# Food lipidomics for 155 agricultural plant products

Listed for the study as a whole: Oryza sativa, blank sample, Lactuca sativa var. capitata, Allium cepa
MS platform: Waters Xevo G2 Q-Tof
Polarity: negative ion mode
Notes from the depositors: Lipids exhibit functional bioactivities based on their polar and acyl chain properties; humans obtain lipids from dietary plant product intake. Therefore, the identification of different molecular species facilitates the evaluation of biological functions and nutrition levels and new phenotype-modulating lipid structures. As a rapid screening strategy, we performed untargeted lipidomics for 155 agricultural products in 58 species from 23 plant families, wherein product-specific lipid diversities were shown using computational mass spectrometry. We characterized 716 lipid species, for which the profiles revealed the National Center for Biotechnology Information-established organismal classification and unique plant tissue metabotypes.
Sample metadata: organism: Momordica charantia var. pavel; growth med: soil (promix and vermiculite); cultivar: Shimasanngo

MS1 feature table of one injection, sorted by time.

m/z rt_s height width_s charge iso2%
255.822 154 4.3e2 2 - -
694.449 154 2.8e2 3 - -
696.463 155 2.6e2 2 - -
148.049 155 2.0e2 3 - -
695.474 155 3.4e2 3 - -
853.498 155 2.8e2 2 - -
107.022 155 2.7e2 2 - -
130.040 155 2.1e2 4 - -
634.408 156 5.6e2 5 - -
162.841 156 2.6e2 4 - -
142.880 156 2.3e2 2 - -
159.975 156 2.0e2 2 - -
762.243 156 3.7e2 1 - -
884.490 156 2.4e2 2 - -
119.023 156 2.2e2 1 - -
144.885 156 2.1e2 1 - -
906.527 156 4.1e2 1 - -
169.875 156 2.0e2 4 - -
693.460 156 4.1e2 4 1 -
841.494 157 2.6e2 2 - -
123.058 157 2.0e2 1 - -
646.417 157 3.6e2 3 1 -
144.927 157 2.8e2 4 - -
900.571 157 4.7e2 3 1 -
136.047 157 2.4e2 1 - -
177.896 157 2.4e2 3 - -
837.540 157 4.6e2 2 - -
821.502 157 3.6e2 2 - -
121.040 157 2.8e2 2 - -
322.713 157 2.8e2 6 - -
933.550 158 7.2e2 4 1 16
867.509 158 5.7e2 3 - -
882.554 158 5.2e2 5 - -
1030.525 158 3.5e2 3 - -
255.823 158 3.2e2 3 - -
324.717 158 2.1e2 4 - -
180.837 158 7.3e2 1 - -
852.520 158 5.3e2 2 - -
906.543 158 5.2e2 4 - -
869.527 158 3.9e2 3 - -
907.530 158 3.1e2 3 - -
843.465 158 3.0e2 2 - -
136.054 158 2.3e2 4 - -
984.537 158 2.0e2 2 - -
785.487 158 3.6e2 2 - -
299.197 158 3.1e2 1 - -
908.530 158 3.0e2 5 - -
870.557 158 3.9e2 3 - -
1031.541 158 2.0e2 4 - -
176.842 159 7.9e2 8 - -
851.516 159 7.6e2 3 - -
693.450 159 3.6e2 3 - -
884.508 159 3.0e2 2 - -
822.508 159 2.7e2 3 - -
890.532 159 2.0e2 3 - -
836.543 159 6.9e2 5 - -
868.515 159 5.6e2 3 - -
180.842 159 5.1e2 2 - -
900.559 159 7.2e2 5 - -
199.806 160 6.6e2 4 - -
695.465 160 5.8e2 4 - -
671.469 160 4.6e2 10 1 -
822.528 160 4.2e2 2 - -
142.883 160 2.1e2 2 - -
261.897 160 3.4e2 4 - -
646.428 160 3.3e2 3 - -
857.484 160 2.7e2 6 - -
144.920 160 2.4e2 2 - -
907.518 160 2.3e2 2 - -
145.052 160 2.1e2 2 - -
201.798 160 1.9e2 3 - -
987.492 161 2.3e2 2 - -
144.880 161 4.1e2 3 - -
821.516 161 3.0e2 3 - -
243.899 161 2.8e2 2 - -
106.042 161 2.0e2 2 - -
696.467 162 3.6e2 4 - -
670.457 162 3.5e2 2 - -
695.461 162 3.1e2 2 - -
906.529 162 2.9e2 3 - -
159.975 162 2.4e2 5 - -
180.840 162 6.7e2 9 - -
868.499 162 4.6e2 2 - -
1000.589 162 2.1e2 3 - -
1128.557 163 3.1e2 4 - -
821.505 163 3.0e2 2 - -
142.880 163 2.2e2 4 - -
257.819 163 5.3e2 3 - -
1111.552 163 2.6e2 3 1 -
693.455 163 4.5e2 2 - -
691.437 163 4.0e2 8 - -
995.558 163 3.1e2 3 1 -
121.039 163 2.5e2 3 - -
985.536 163 2.0e2 2 - -
951.578 164 7.7e2 2 - -
1127.558 164 5.2e2 3 - -
635.392 164 4.2e2 4 - -
255.822 164 4.1e2 3 - -
177.900 164 2.5e2 1 - -
127.050 164 2.2e2 3 - -
987.551 164 7.6e2 3 - -
669.461 164 6.4e2 7 - -
989.552 164 4.3e2 2 - -
1128.542 164 3.3e2 3 - -
116.926 164 2.0e2 2 - -
1053.579 164 2.0e2 2 - -
916.550 164 6.6e2 2 - -
1065.536 164 6.0e2 3 - -
949.565 164 4.5e2 2 1 -
849.507 164 3.3e2 2 - -
160.837 164 2.5e2 1 - -
990.530 164 2.1e2 3 - -
871.550 164 2.0e2 2 - -
106.041 165 2.6e2 3 - -
144.884 165 2.1e2 2 - -
695.469 165 3.4e2 3 - -
760.260 165 3.2e2 3 - -
1081.567 165 2.2e2 3 - -
949.549 165 4.2e2 4 1 -
831.502 165 3.9e2 1 - -
176.844 165 7.8e2 3 - -
107.024 166 3.0e2 4 - -
731.458 166 3.2e2 2 - -
672.465 166 2.6e2 3 - -
1070.525 166 2.2e2 2 - -
848.521 166 2.0e2 2 - -
123.051 166 3.2e2 2 - -
167.881 166 2.0e2 2 - -
255.826 167 5.3e2 2 - -
693.453 167 4.3e2 5 - -
670.457 167 2.5e2 2 - -
838.538 167 2.7e2 3 1 -
136.053 167 2.1e2 2 - -
854.526 168 5.5e2 4 - -
931.591 168 3.4e2 2 - -
121.043 168 2.2e2 2 - -
930.573 168 7.0e2 4 - -
773.463 168 5.7e2 4 1 -
221.841 168 5.4e2 6 - -
160.840 168 2.4e2 2 - -
757.469 168 4.3e2 3 - -
845.489 168 3.2e2 1 - -
832.507 169 7.2e2 2 - -
774.472 169 2.6e2 3 - -
137.007 169 4.0e2 2 - -
299.860 169 3.5e2 2 - -
124.054 169 2.5e2 1 - -
691.434 169 2.4e2 3 - -
827.512 169 6.6e2 4 1 -
864.514 169 2.9e2 2 - -
854.515 169 5.0e2 1 - -
902.570 170 3.9e2 3 - -
833.525 170 2.7e2 4 - -
695.457 170 2.3e2 2 - -
970.531 170 2.2e2 1 - -
142.883 170 2.7e2 2 - -
882.544 170 2.1e2 2 - -
909.541 170 2.7e2 1 - -
669.449 170 6.6e2 5 - -
257.823 170 4.8e2 2 - -
884.571 170 2.4e2 3 - -
259.820 170 2.1e2 3 - -
219.846 171 6.6e2 4 - -
761.493 171 3.7e2 2 - -
255.821 171 2.3e2 4 - -
671.474 171 3.4e2 2 - -
908.542 171 3.3e2 3 - -
919.571 171 6.5e2 4 1 -
830.523 171 5.4e2 2 - -
953.571 171 5.3e2 3 - -
930.564 171 4.5e2 2 - -
916.555 171 3.0e2 1 - -
935.561 172 5.8e2 4 1 -
831.519 172 3.7e2 1 - -
320.722 172 2.2e2 2 - -
911.589 172 4.7e2 3 - -
101.933 172 3.0e2 3 - -
776.479 172 2.2e2 1 - -
961.585 172 6.9e2 2 1 -
696.468 172 5.3e2 1 - -
159.976 172 2.1e2 4 - -
219.842 173 3.7e2 4 - -
866.599 173 3.7e2 5 - -
1013.601 173 2.1e2 2 - -
775.480 173 7.1e2 1 - -
928.594 173 7.8e2 7 - -
176.845 173 7.2e2 2 - -
899.591 173 4.2e2 3 - -
142.882 173 2.9e2 3 - -
144.922 173 2.6e2 4 - -
144.884 173 2.5e2 2 - -
934.552 173 7.4e2 2 - -
997.580 173 5.7e2 7 - -
219.848 174 3.3e2 4 - -
999.558 174 3.2e2 3 - -
776.494 174 2.4e2 4 - -
865.589 174 6.8e2 4 - -
221.846 174 4.2e2 3 - -
759.487 175 2.5e2 3 - -
954.500 175 5.5e2 4 - -
